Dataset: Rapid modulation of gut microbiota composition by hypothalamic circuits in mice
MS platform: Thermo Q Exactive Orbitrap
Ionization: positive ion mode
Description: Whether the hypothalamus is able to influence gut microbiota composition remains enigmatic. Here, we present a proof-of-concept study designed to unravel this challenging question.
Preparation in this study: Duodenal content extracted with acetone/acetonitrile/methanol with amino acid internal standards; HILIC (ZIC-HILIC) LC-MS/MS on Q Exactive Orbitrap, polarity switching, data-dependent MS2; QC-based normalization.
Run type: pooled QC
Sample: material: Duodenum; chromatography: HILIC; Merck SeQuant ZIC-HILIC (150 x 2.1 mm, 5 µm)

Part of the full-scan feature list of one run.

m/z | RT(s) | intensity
195.993 | 1519 | 4.8e4
114.099 | 1519 | 4.1e4
121.084 | 1519 | 3.9e4
81.026 | 1519 | 3.1e4
122.027 | 1519 | 2.8e4
190.107 | 1519 | 2.5e4
191.928 | 1519 | 2.2e4
136.112 | 1519 | 1.9e4
84.081 | 1522 | 3.3e5
209.946 | 1522 | 1.3e5
180.990 | 1522 | 9.3e4
138.995 | 1522 | 7.6e4
218.981 | 1522 | 4.4e4
267.962 | 1522 | 3.9e4
91.088 | 1522 | 3.1e4
180.022 | 1522 | 3.0e4
131.533 | 1522 | 2.3e4
300.289 | 1522 | 2.0e4
83.040 | 1526 | 1.5e5
141.958 | 1526 | 8.2e4
158.154 | 1526 | 2.9e4
132.003 | 1526 | 2.0e4
269.107 | 1529 | 5.8e4
192.102 | 1529 | 3.8e4
142.061 | 1529 | 3.2e4
183.965 | 1529 | 2.3e4
68.045 | 1529 | 2.1e4
66.034 | 1535 | 2.2e5
335.879 | 1535 | 2.9e4
301.885 | 1535 | 2.9e4
328.915 | 1535 | 2.3e4
137.107 | 1535 | 2.1e4
244.998 | 1535 | 1.9e4
104.071 | 1542 | 1.1e6
62.060 | 1542 | 3.3e5
215.139 | 1542 | 7.4e4
201.991 | 1542 | 7.4e4
140.071 | 1542 | 4.9e4
118.066 | 1542 | 4.4e4
231.170 | 1542 | 3.4e4
216.196 | 1542 | 3.1e4
170.081 | 1542 | 2.9e4
166.081 | 1542 | 2.8e4
424.305 | 1542 | 2.5e4
208.133 | 1542 | 2.2e4
83.022 | 1542 | 2.1e4
106.039 | 1545 | 2.8e4
156.065 | 1545 | 2.5e4
283.103 | 1545 | 2.1e4
195.149 | 1545 | 1.9e4
144.138 | 1545 | 1.9e4
81.025 | 1548 | 5.1e4
240.944 | 1548 | 4.9e4
85.084 | 1548 | 2.7e4
217.979 | 1548 | 2.2e4
134.118 | 1548 | 1.9e4
112.039 | 1551 | 2.3e4
277.922 | 1555 | 1.4e5
114.063 | 1555 | 9.0e4
232.989 | 1555 | 3.4e4
362.899 | 1555 | 3.2e4
196.108 | 1555 | 2.1e4
83.058 | 1558 | 4.7e5
83.080 | 1558 | 1.7e5
241.002 | 1558 | 1.7e5
224.012 | 1558 | 1.5e5
183.989 | 1558 | 6.5e4
81.064 | 1558 | 5.1e4
257.934 | 1558 | 4.7e4
211.952 | 1558 | 3.6e4
400.320 | 1558 | 2.7e4
227.956 | 1558 | 2.5e4
183.975 | 1558 | 2.1e4
123.055 | 1567 | 6.9e5
199.975 | 1567 | 2.9e5
66.034 | 1567 | 2.4e5
83.040 | 1567 | 1.9e5
521.512 | 1567 | 7.6e4
83.068 | 1567 | 5.3e4
250.972 | 1567 | 3.2e4
156.113 | 1567 | 2.7e4
222.954 | 1567 | 2.4e4
94.053 | 1571 | 4.5e5
82.053 | 1571 | 7.3e4
152.118 | 1571 | 2.9e4
174.112 | 1571 | 2.7e4
171.993 | 1571 | 2.6e4
145.108 | 1571 | 2.5e4
184.108 | 1571 | 2.3e4
274.866 | 1571 | 2.3e4
83.072 | 1571 | 2.1e4
202.155 | 1571 | 2.0e4
114.071 | 1574 | 8.5e4
242.150 | 1574 | 4.1e4
114.073 | 1574 | 3.7e4
191.962 | 1574 | 3.1e4
62.060 | 1577 | 9.8e5
122.084 | 1577 | 7.9e5
136.062 | 1577 | 7.0e5
72.081 | 1577 | 6.6e5
